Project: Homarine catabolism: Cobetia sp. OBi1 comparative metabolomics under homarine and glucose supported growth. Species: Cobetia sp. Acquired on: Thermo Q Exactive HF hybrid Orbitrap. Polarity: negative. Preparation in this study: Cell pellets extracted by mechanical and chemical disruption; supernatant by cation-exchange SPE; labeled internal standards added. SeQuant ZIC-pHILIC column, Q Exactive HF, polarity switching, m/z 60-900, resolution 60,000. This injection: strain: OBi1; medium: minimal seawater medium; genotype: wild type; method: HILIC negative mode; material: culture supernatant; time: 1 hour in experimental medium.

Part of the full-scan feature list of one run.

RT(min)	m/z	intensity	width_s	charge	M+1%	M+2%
4.87	144.045	8.5e4	15	-	-	-
4.88	227.202	2.3e5	145	-	-	-
4.88	82.960	6.7e4	9	-	-	-
4.88	238.128	5.2e4	14	-	-	-
4.90	138.940	6.3e4	7	-	-	-
4.91	132.056	4.0e5	4	-	-	-
4.91	92.024	3.8e5	5	-	-	-
4.91	133.051	2.6e5	3	-	-	-
4.91	96.056	1.8e5	3	-	-	-
4.91	111.019	1.0e5	38	-	-	-
4.91	158.016	7.6e4	19	-	-	-
4.91	112.039	6.3e4	7	-	-	-
4.93	100.039	9.6e4	54	-	-	-
4.93	227.058	9.1e4	30	-	-	-
4.93	61.027	9.0e4	50	-	-	-
4.93	61.017	9.0e4	7	-	-	-
4.93	149.060	8.3e4	24	-	-	-
4.93	339.905	8.0e4	41	-	-	-
4.93	272.884	7.7e4	12	-	-	-
4.93	61.036	6.9e4	7	-	-	-
4.94	214.080	4.6e5	22	-	-	-
4.94	313.932	2.1e5	43	-	-	-
4.94	101.023	1.6e5	52	-	-	-
4.94	100.003	7.6e4	7	-	-	-
4.94	120.045	5.4e4	10	-	-	-
4.96	115.003	6.9e4	25	-	-	-
4.97	239.095	9.9e4	51	-	-	-
4.97	292.192	8.1e4	24	-	-	-
4.97	489.035	6.4e4	14	-	-	-
4.97	124.013	6.2e4	8	-	-	-
4.99	197.999	3.3e5	25	-	-	-
4.99	411.058	3.0e5	39	-	-	-
4.99	114.935	2.0e5	30	-	-	-
4.99	159.011	6.6e4	10	-	-	-
4.99	194.940	6.5e4	24	-	-	-
5.00	140.986	9.3e4	18	-	-	-
5.00	275.048	6.5e4	13	-	-	-
5.02	223.018	1.4e5	17	-	-	-
5.03	120.056	4.8e5	4	-	-	-
5.03	133.051	4.8e5	5	-	-	-
